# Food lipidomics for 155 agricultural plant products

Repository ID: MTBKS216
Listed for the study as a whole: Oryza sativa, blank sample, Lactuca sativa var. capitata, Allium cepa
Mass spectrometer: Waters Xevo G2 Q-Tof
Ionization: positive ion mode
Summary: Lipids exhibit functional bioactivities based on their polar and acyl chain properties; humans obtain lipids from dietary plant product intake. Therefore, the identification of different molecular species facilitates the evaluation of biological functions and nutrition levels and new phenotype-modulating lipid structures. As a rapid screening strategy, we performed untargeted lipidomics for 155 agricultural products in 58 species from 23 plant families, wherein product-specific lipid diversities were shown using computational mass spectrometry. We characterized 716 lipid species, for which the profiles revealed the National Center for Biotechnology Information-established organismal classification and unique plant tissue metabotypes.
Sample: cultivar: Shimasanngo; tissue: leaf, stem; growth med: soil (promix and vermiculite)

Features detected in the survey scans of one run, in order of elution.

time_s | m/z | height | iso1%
413 | 648.6345 | 6.1e2 | -
413 | 427.3814 | 5.4e2 | -
413 | 842.5883 | 4.7e2 | -
413 | 759.5773 | 4.6e2 | -
413 | 747.6167 | 9.5e2 | -
413 | 1462.9802 | 7.4e2 | -
413 | 631.6005 | 5.5e2 | 59
413 | 693.4495 | 5.1e2 | 55
413 | 858.7154 | 3.6e2 | -
413 | 689.4975 | 7.6e2 | -
413 | 855.5415 | 5.9e2 | 63
413 | 573.4911 | 4.4e2 | -
413 | 139.1203 | 3.7e2 | -
413 | 873.5668 | 1.6e3 | -
413 | 596.4854 | 5.6e2 | -
413 | 691.4999 | 5.0e2 | -
413 | 678.6756 | 4.7e2 | -
413 | 782.5555 | 4.2e2 | -
413 | 900.5196 | 4.1e2 | -
414 | 857.5146 | 6.2e2 | -
414 | 1469.9427 | 4.7e2 | -
414 | 910.2573 | 4.5e2 | -
414 | 887.7428 | 4.4e2 | -
414 | 779.5503 | 4.0e2 | -
414 | 536.4385 | 1.0e3 | 26
414 | 1034.8262 | 5.0e2 | 55
414 | 1035.8169 | 3.6e2 | -
414 | 778.5276 | 7.0e2 | -
414 | 758.5742 | 6.7e2 | -
414 | 114.0911 | 6.5e2 | -
414 | 1464.0016 | 6.0e2 | -
414 | 1438.9631 | 5.9e2 | 127
414 | 923.6703 | 5.6e2 | -
414 | 715.5230 | 4.2e2 | -
414 | 1468.0045 | 3.7e2 | -
414 | 865.7510 | 3.7e2 | -
415 | 758.5641 | 9.2e2 | -
415 | 125.1094 | 6.1e2 | -
415 | 149.0267 | 6.0e2 | -
415 | 170.1370 | 5.1e2 | -
415 | 891.7471 | 4.9e2 | -
415 | 183.1485 | 4.2e2 | -
415 | 718.5348 | 3.4e2 | -
415 | 902.0524 | 5.1e2 | -
415 | 155.1175 | 4.8e2 | -
415 | 485.7649 | 4.1e2 | -
416 | 688.5005 | 1.0e3 | -
416 | 901.5314 | 7.8e2 | 109
416 | 907.7873 | 5.8e2 | -
416 | 171.1503 | 5.8e2 | -
416 | 970.5241 | 5.6e2 | -
416 | 427.3825 | 4.1e2 | -
416 | 812.6322 | 3.8e2 | -
416 | 767.6724 | 3.6e2 | -
416 | 486.7728 | 5.9e2 | -
416 | 972.5315 | 5.2e2 | -
416 | 665.5887 | 4.8e2 | -
416 | 581.5844 | 3.4e2 | -
416 | 698.6390 | 3.3e2 | -
417 | 750.6188 | 6.3e2 | -
417 | 812.6683 | 4.1e2 | -
417 | 855.5164 | 3.7e2 | -
417 | 1465.9694 | 9.9e2 | -
417 | 902.5361 | 6.0e2 | 70
418 | 553.4327 | 1.1e3 | -
418 | 922.6890 | 8.2e2 | -
418 | 870.6289 | 5.2e2 | -
418 | 535.5143 | 3.3e2 | -
418 | 688.4884 | 1.4e3 | -
418 | 1467.0096 | 7.4e2 | -
418 | 782.5716 | 5.5e2 | -
418 | 279.1584 | 3.8e2 | -
418 | 167.0331 | 3.3e2 | -
418 | 536.4244 | 1.1e3 | -
418 | 757.5594 | 1.0e3 | -
418 | 902.5188 | 8.3e2 | -
418 | 1078.8538 | 7.8e2 | -
418 | 780.5594 | 6.5e2 | -
418 | 1010.8692 | 4.6e2 | -
418 | 149.0240 | 9.6e2 | -
418 | 139.1215 | 5.4e2 | -
418 | 151.1225 | 4.6e2 | -
418 | 142.1221 | 4.2e2 | -
418 | 1448.9780 | 3.5e2 | -
419 | 907.5265 | 7.2e2 | -
419 | 190.9645 | 4.9e2 | -
419 | 901.5436 | 3.9e2 | -
419 | 898.6842 | 3.5e2 | -
419 | 831.7339 | 3.3e2 | -
419 | 573.4790 | 4.1e2 | -
419 | 828.6320 | 4.1e2 | -
419 | 595.4877 | 7.5e2 | -
419 | 734.6625 | 4.8e2 | -
419 | 689.5062 | 4.4e2 | -
419 | 1414.9563 | 3.9e2 | -
419 | 199.1593 | 3.5e2 | -
419 | 726.6678 | 5.7e2 | -
419 | 782.5546 | 4.1e2 | -
419 | 896.7419 | 3.9e2 | 78
420 | 894.5567 | 1.0e3 | -
420 | 917.7271 | 9.7e2 | 89
420 | 580.4696 | 7.9e2 | -
420 | 896.7055 | 7.2e2 | -
420 | 1440.9567 | 5.3e2 | -
420 | 695.4554 | 5.2e2 | -
420 | 713.4883 | 4.5e2 | -
420 | 1467.9758 | 3.5e2 | -
420 | 918.7467 | 1.3e3 | -
420 | 688.4979 | 1.3e3 | -
420 | 519.5122 | 1.1e3 | 48
420 | 759.5733 | 7.0e2 | -
420 | 780.5468 | 6.1e2 | -
420 | 649.5904 | 4.7e2 | -
420 | 850.2944 | 4.0e2 | -
420 | 847.2960 | 1.3e3 | -
420 | 147.9318 | 1.1e3 | -
420 | 1415.9813 | 6.2e2 | -
420 | 129.1068 | 5.5e2 | -
420 | 114.0895 | 5.4e2 | -
420 | 155.1171 | 4.3e2 | -
420 | 151.1250 | 3.9e2 | -
421 | 848.2825 | 6.9e2 | -
421 | 924.7564 | 4.6e2 | -
421 | 553.4360 | 9.1e2 | -
421 | 573.4971 | 4.0e2 | -
421 | 785.5893 | 4.0e2 | -
421 | 1439.9775 | 3.3e2 | -
421 | 846.2865 | 1.5e3 | -
421 | 878.7242 | 1.0e3 | -
421 | 129.1027 | 7.1e2 | -
421 | 895.5359 | 5.4e2 | -
421 | 760.5799 | 4.9e2 | -
421 | 779.5543 | 4.4e2 | -
421 | 791.7043 | 4.2e2 | -
421 | 391.2811 | 1.5e3 | -
421 | 848.3030 | 1.0e3 | 28
421 | 1465.9800 | 9.2e2 | -
421 | 885.7210 | 8.9e2 | -
421 | 790.6831 | 6.3e2 | -
421 | 693.4511 | 4.6e2 | -
421 | 568.4314 | 4.2e2 | -
422 | 519.5169 | 1.0e3 | -
422 | 190.9588 | 8.3e2 | -
422 | 114.0931 | 7.0e2 | -
422 | 575.5087 | 5.4e2 | -
422 | 751.6945 | 5.0e2 | -
422 | 886.7506 | 4.5e2 | -
422 | 1414.9821 | 4.4e2 | -
422 | 550.4075 | 4.3e2 | -
422 | 760.5951 | 4.1e2 | -
422 | 756.5526 | 1.6e3 | -
422 | 893.5477 | 1.1e3 | -
422 | 784.5837 | 6.7e2 | -
422 | 142.1247 | 5.3e2 | -
422 | 768.7115 | 1.7e3 | 64
422 | 170.1288 | 1.3e3 | -
422 | 551.4177 | 9.2e2 | -
422 | 880.7506 | 6.3e2 | 41
422 | 790.6997 | 6.2e2 | -
422 | 917.7795 | 4.1e2 | -
422 | 338.3415 | 3.7e2 | -
422 | 580.4608 | 1.2e3 | -
422 | 723.6496 | 7.7e2 | -
422 | 847.2679 | 6.4e2 | -
422 | 992.8013 | 4.4e2 | -
422 | 809.7308 | 4.1e2 | -
422 | 695.4549 | 3.5e2 | -
422 | 747.6087 | 3.3e2 | -
423 | 839.7021 | 1.0e3 | -
423 | 778.5412 | 7.9e2 | -
423 | 1440.9907 | 7.3e2 | -
423 | 691.5210 | 6.5e2 | -
423 | 892.5488 | 4.6e2 | -
423 | 301.2150 | 4.5e2 | -
423 | 908.5290 | 4.3e2 | -
423 | 714.5191 | 4.0e2 | -
423 | 535.5049 | 3.8e2 | -
423 | 715.5106 | 3.4e2 | -
423 | 838.6875 | 1.5e3 | -
423 | 128.1073 | 7.8e2 | -
423 | 907.5066 | 5.4e2 | -
423 | 884.7062 | 1.2e3 | -
423 | 1464.9945 | 8.8e2 | -
423 | 1463.9891 | 4.3e2 | -
424 | 856.5222 | 1.7e3 | -
424 | 149.0230 | 9.2e2 | -
424 | 170.1253 | 7.6e2 | -
424 | 713.4947 | 5.4e2 | -
424 | 725.7033 | 4.4e2 | -
424 | 391.2853 | 1.6e3 | -
424 | 757.5604 | 1.0e3 | -
424 | 714.5013 | 9.7e2 | -
424 | 553.4495 | 7.4e2 | -
424 | 392.2830 | 4.9e2 | -
424 | 1462.9446 | 4.1e2 | -
424 | 782.5633 | 3.4e2 | -
424 | 170.1298 | 1.1e3 | -
424 | 915.6917 | 8.4e2 | -
424 | 916.6824 | 7.6e2 | -
424 | 1440.9627 | 7.0e2 | -
424 | 870.6164 | 5.7e2 | -
424 | 769.6801 | 5.2e2 | -
424 | 695.4619 | 3.8e2 | -
425 | 894.5417 | 1.1e3 | 49
425 | 1467.0047 | 8.6e2 | -
425 | 725.7182 | 7.7e2 | -
425 | 900.7599 | 7.3e2 | -
425 | 724.6794 | 6.1e2 | -
425 | 780.5574 | 5.8e2 | -
425 | 710.4845 | 5.7e2 | -
425 | 151.1226 | 5.6e2 | -
425 | 1414.9678 | 5.1e2 | -
425 | 912.7712 | 1.1e3 | 61
425 | 905.7363 | 9.5e2 | -
425 | 552.4310 | 7.9e2 | -
425 | 896.7192 | 4.1e2 | -
425 | 1447.9576 | 3.8e2 | -
425 | 907.7817 | 3.5e2 | -
425 | 207.1632 | 6.3e2 | -
425 | 167.0325 | 4.2e2 | -
426 | 893.5378 | 1.4e3 | -
426 | 912.7551 | 1.0e3 | -
426 | 183.1508 | 8.8e2 | -
426 | 114.0914 | 7.2e2 | -
426 | 1466.0087 | 7.0e2 | 97
426 | 129.1045 | 6.6e2 | -
426 | 942.6609 | 6.5e2 | -
426 | 554.4426 | 5.1e2 | -
426 | 392.2883 | 5.0e2 | -
426 | 718.6170 | 3.3e2 | -
426 | 758.5667 | 7.3e2 | -
426 | 941.6440 | 7.0e2 | -
426 | 691.5070 | 5.6e2 | -
426 | 907.5265 | 5.3e2 | -
426 | 1415.9832 | 4.8e2 | -
426 | 581.4798 | 3.8e2 | -
426 | 908.7523 | 3.8e2 | -
426 | 885.7192 | 3.3e2 | -
427 | 906.7516 | 1.2e3 | -
427 | 915.7314 | 6.1e2 | -
427 | 171.1512 | 5.4e2 | -
427 | 129.1015 | 3.8e2 | -
427 | 882.6725 | 7.4e2 | -
427 | 874.7263 | 5.8e2 | -
427 | 868.7174 | 5.4e2 | -
427 | 828.6221 | 3.3e2 | -
428 | 841.6939 | 1.7e3 | -
428 | 904.5237 | 1.4e3 | 40
428 | 928.7351 | 1.1e3 | -
428 | 817.6098 | 1.1e3 | 31
428 | 827.6626 | 7.7e2 | 35
428 | 915.7815 | 3.8e2 | -
428 | 798.6425 | 3.4e2 | -
428 | 545.5230 | 7.3e2 | -
428 | 714.4861 | 6.8e2 | -
428 | 749.6275 | 5.8e2 | -
428 | 710.4746 | 5.4e2 | -
428 | 751.6383 | 4.6e2 | -
428 | 757.5704 | 4.4e2 | -
428 | 860.5406 | 4.3e2 | -
429 | 768.6594 | 1.6e3 | -
429 | 857.5327 | 1.2e3 | -
429 | 111.0932 | 8.4e2 | -
429 | 199.1725 | 5.3e2 | -
429 | 874.7407 | 4.8e2 | -
429 | 597.4786 | 4.2e2 | -
429 | 1465.0121 | 4.1e2 | -
429 | 671.4566 | 3.5e2 | -
430 | 169.1299 | 7.9e2 | -
430 | 128.1114 | 3.8e2 | -
431 | 964.7532 | 1.2e3 | -
431 | 190.9564 | 8.5e2 | -
431 | 978.7658 | 8.2e2 | -
431 | 974.7763 | 7.2e2 | 93
431 | 917.7354 | 6.3e2 | -
431 | 981.5766 | 5.5e2 | -
431 | 980.8043 | 4.2e2 | -
431 | 580.4731 | 4.1e2 | -
432 | 981.6030 | 1.1e3 | -
432 | 750.6107 | 4.5e2 | -
432 | 1442.0161 | 4.0e2 | -
432 | 711.4899 | 3.8e2 | -
434 | 947.7635 | 1.4e3 | -
434 | 894.7189 | 1.3e3 | -
434 | 921.7444 | 6.6e2 | -
434 | 917.0300 | 5.3e2 | -
434 | 970.7864 | 5.2e2 | -
434 | 873.6947 | 4.4e2 | -
434 | 427.3784 | 3.4e2 | -
435 | 712.4861 | 9.6e2 | -
435 | 920.7804 | 8.7e2 | -
435 | 899.7335 | 6.3e2 | -
436 | 898.7176 | 7.7e2 | -
436 | 1467.0276 | 5.2e2 | -
436 | 736.6851 | 5.1e2 | -
436 | 920.7424 | 1.5e3 | -
436 | 699.6586 | 6.6e2 | -
436 | 111.0897 | 4.5e2 | -
436 | 301.2147 | 4.5e2 | -
437 | 698.6638 | 1.1e3 | -
437 | 151.1227 | 6.2e2 | -
437 | 596.4828 | 5.7e2 | -
437 | 780.5314 | 5.4e2 | -
437 | 395.3651 | 5.2e2 | -
437 | 1417.0060 | 4.4e2 | -
437 | 759.7341 | 4.2e2 | -
437 | 870.6312 | 3.8e2 | -
437 | 695.4677 | 3.8e2 | -
437 | 845.6620 | 3.3e2 | -
437 | 916.0332 | 7.6e2 | -
437 | 596.5023 | 5.7e2 | -
437 | 1465.9961 | 5.0e2 | -
437 | 443.3673 | 4.8e2 | -
437 | 147.9274 | 4.2e2 | -
438 | 956.7971 | 1.2e3 | -
438 | 147.9358 | 8.2e2 | -
438 | 862.6119 | 8.1e2 | -
438 | 713.4927 | 5.4e2 | -
438 | 199.1697 | 3.5e2 | -
438 | 881.7416 | 1.4e3 | -
438 | 563.5335 | 1.0e3 | -
438 | 652.4010 | 8.5e2 | -
438 | 654.4084 | 8.0e2 | -
438 | 895.5378 | 6.7e2 | -
438 | 854.7204 | 5.1e2 | -
438 | 917.5387 | 4.7e2 | -
438 | 902.0343 | 4.3e2 | -
439 | 170.1272 | 8.3e2 | -
439 | 689.4821 | 8.0e2 | -
439 | 1471.0060 | 6.5e2 | -
439 | 794.7613 | 6.4e2 | -
439 | 932.7469 | 5.4e2 | -
439 | 711.4721 | 3.5e2 | -
439 | 712.4962 | 8.4e2 | -
439 | 782.5711 | 4.3e2 | -
439 | 759.5519 | 3.4e2 | -
439 | 391.2845 | 1.7e3 | -
439 | 653.4015 | 1.3e3 | -
439 | 563.5415 | 1.0e3 | 42
439 | 896.5331 | 8.6e2 | -
439 | 910.7467 | 5.8e2 | 44
439 | 710.4646 | 4.5e2 | -
439 | 874.7236 | 4.4e2 | -
439 | 251.1875 | 4.0e2 | -
439 | 957.8199 | 3.9e2 | -
439 | 779.5378 | 3.8e2 | -
440 | 756.5529 | 1.7e3 | -
440 | 919.7269 | 1.3e3 | -
440 | 984.2824 | 6.9e2 | -
440 | 936.7622 | 6.0e2 | -
440 | 534.4178 | 5.9e2 | -
440 | 915.5266 | 5.8e2 | -
440 | 171.1513 | 5.8e2 | -
440 | 676.6582 | 4.8e2 | -
440 | 551.4249 | 4.0e2 | -
440 | 889.5390 | 3.3e2 | 83
441 | 910.7729 | 5.2e2 | -
441 | 580.5611 | 4.5e2 | -
441 | 940.7632 | 4.2e2 | -
441 | 984.8145 | 4.0e2 | -
441 | 1039.8817 | 3.4e2 | -
441 | 149.0243 | 8.2e2 | -
441 | 183.1502 | 6.0e2 | -
441 | 392.2894 | 4.9e2 | -
441 | 911.7538 | 4.1e2 | -
441 | 676.6440 | 3.5e2 | -
442 | 982.7988 | 8.9e2 | 58
442 | 409.3834 | 5.1e2 | -
443 | 690.5056 | 1.4e3 | -
443 | 651.3873 | 5.2e2 | -
444 | 111.0926 | 8.8e2 | -
444 | 943.7382 | 6.6e2 | 76
444 | 780.5392 | 5.4e2 | -
444 | 563.5308 | 5.2e2 | -
444 | 114.0958 | 4.8e2 | -
444 | 199.1675 | 4.0e2 | -
445 | 169.1341 | 1.6e3 | -
445 | 920.3055 | 1.1e3 | -
445 | 921.3173 | 1.1e3 | -
445 | 651.4061 | 8.1e2 | -
445 | 784.5730 | 6.2e2 | -
445 | 392.2789 | 6.7e2 | -
445 | 1010.9008 | 4.8e2 | -
445 | 301.2186 | 4.1e2 | -
447 | 796.7341 | 8.4e2 | -
447 | 539.4385 | 5.9e2 | -
448 | 1010.8501 | 1.3e3 | -
448 | 1024.8424 | 1.2e3 | -
448 | 894.5526 | 9.5e2 | -
448 | 919.7405 | 8.1e2 | -
449 | 948.7683 | 1.5e3 | -
449 | 1023.8463 | 7.0e2 | -
449 | 693.4451 | 5.1e2 | -
449 | 155.1179 | 4.4e2 | -
449 | 973.7743 | 4.0e2 | -
451 | 892.5432 | 8.8e2 | -
451 | 758.5854 | 5.5e2 | -
451 | 151.1251 | 4.8e2 | -
452 | 994.8267 | 1.0e3 | -
452 | 856.7219 | 8.7e2 | -
